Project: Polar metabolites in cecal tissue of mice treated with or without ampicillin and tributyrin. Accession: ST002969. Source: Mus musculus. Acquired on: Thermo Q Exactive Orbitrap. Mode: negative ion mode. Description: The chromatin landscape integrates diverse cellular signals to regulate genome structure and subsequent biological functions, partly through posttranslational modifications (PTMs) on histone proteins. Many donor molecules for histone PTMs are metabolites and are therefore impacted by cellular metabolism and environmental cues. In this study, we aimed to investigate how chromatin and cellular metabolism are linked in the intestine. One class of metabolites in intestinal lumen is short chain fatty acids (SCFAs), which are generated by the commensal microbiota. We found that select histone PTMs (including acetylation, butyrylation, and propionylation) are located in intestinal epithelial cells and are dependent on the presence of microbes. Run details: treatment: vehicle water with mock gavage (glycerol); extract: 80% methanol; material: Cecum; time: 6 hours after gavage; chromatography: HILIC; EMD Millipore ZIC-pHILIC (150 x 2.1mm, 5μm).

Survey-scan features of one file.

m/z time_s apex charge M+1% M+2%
624.425 169 1.1e5 - - -
445.332 169 1.0e5 - - -
533.312 169 9.8e4 - - -
546.393 169 7.1e4 - - -
441.334 169 6.8e4 - - -
451.343 169 6.1e4 - - -
462.256 169 6.1e4 - - -
141.092 170 2.9e5 - - -
329.176 170 2.8e5 - - -
168.030 170 2.5e5 - - -
270.207 170 2.1e5 - - -
127.113 170 2.1e5 - - -
435.275 170 1.9e5 - - -
229.108 170 1.9e5 - - -
280.122 170 1.9e5 - - -
59.014 170 1.8e5 - - -
164.021 170 1.5e5 - - -
195.066 170 1.3e5 - - -
227.129 170 1.3e5 - - -
185.118 170 1.2e5 - - -
201.113 170 1.2e5 - - -
383.244 170 1.1e5 - - -
241.108 170 1.0e5 - - -
349.238 170 9.9e4 - - -
262.096 170 9.8e4 - - -
155.071 170 9.6e4 - - -
213.113 170 9.3e4 - - -
197.082 170 8.2e4 - - -
333.207 170 8.0e4 - - -
353.233 170 7.3e4 - - -
199.134 170 7.1e4 - - -
257.103 170 6.7e4 - - -
211.098 170 6.7e4 - - -
308.119 170 6.2e4 - - -
255.124 170 6.2e4 - - -
246.092 170 6.0e4 - - -
153.092 170 5.6e4 - - -
125.097 170 4.9e4 - - -
127.040 170 4.3e4 - - -
303.145 170 3.3e4 - - -
239.092 170 2.9e4 - - -
504.309 170 3.0e5 1 38 -
463.283 170 2.6e5 - - -
590.347 170 2.6e5 - - -
781.564 170 2.6e5 1 70 -
554.311 170 2.5e5 1 25 -
438.272 170 2.5e5 1 30 -
586.315 170 2.5e5 - - -
506.325 170 2.5e5 - - -
692.451 170 2.3e5 - - -
479.337 170 2.3e5 - - -
445.296 170 2.3e5 - - -
552.367 170 2.1e5 - - -
636.388 170 2.1e5 - - -
489.323 170 2.0e5 - - -
461.328 170 2.0e5 - - -
449.291 170 2.0e5 - - -
552.310 170 2.0e5 - - -
631.349 170 1.9e5 - - -
592.361 170 1.8e5 - - -
650.404 170 1.6e5 - - -
463.343 170 1.5e5 - - -
493.316 170 1.4e5 - - -
531.300 170 1.4e5 - - -
451.090 170 1.4e5 - - -
517.317 170 1.3e5 - - -
596.394 170 1.3e5 - - -
497.349 170 1.2e5 - - -
511.183 170 1.2e5 - - -
594.377 170 1.2e5 - - -
554.382 170 1.2e5 - - -
629.332 170 1.1e5 - - -
521.347 170 1.0e5 - - -
491.338 170 1.0e5 - - -
697.357 170 1.0e5 - - -
443.317 170 9.8e4 - - -
535.327 170 9.4e4 - - -
622.372 170 9.4e4 - - -
477.322 170 9.4e4 - - -
519.333 170 8.9e4 - - -
518.323 170 8.9e4 - - -
475.343 170 8.8e4 - - -
547.293 170 8.3e4 - - -
857.611 170 8.1e4 - - -
614.348 170 7.5e4 - - -
459.312 170 7.4e4 - - -
610.372 170 7.4e4 - - -
461.268 170 7.1e4 - - -
475.307 170 6.8e4 - - -
664.384 170 6.6e4 - - -
612.388 170 5.8e4 - - -
494.289 170 5.6e4 - - -
578.347 170 4.1e4 - - -
249.078 172 3.0e5 - - -
201.077 172 2.9e5 - - -
179.011 172 2.9e5 - - -
343.213 172 2.8e5 - - -
327.218 172 2.8e5 1 18 -
343.140 172 2.8e5 - - -
182.046 172 2.7e5 - - -
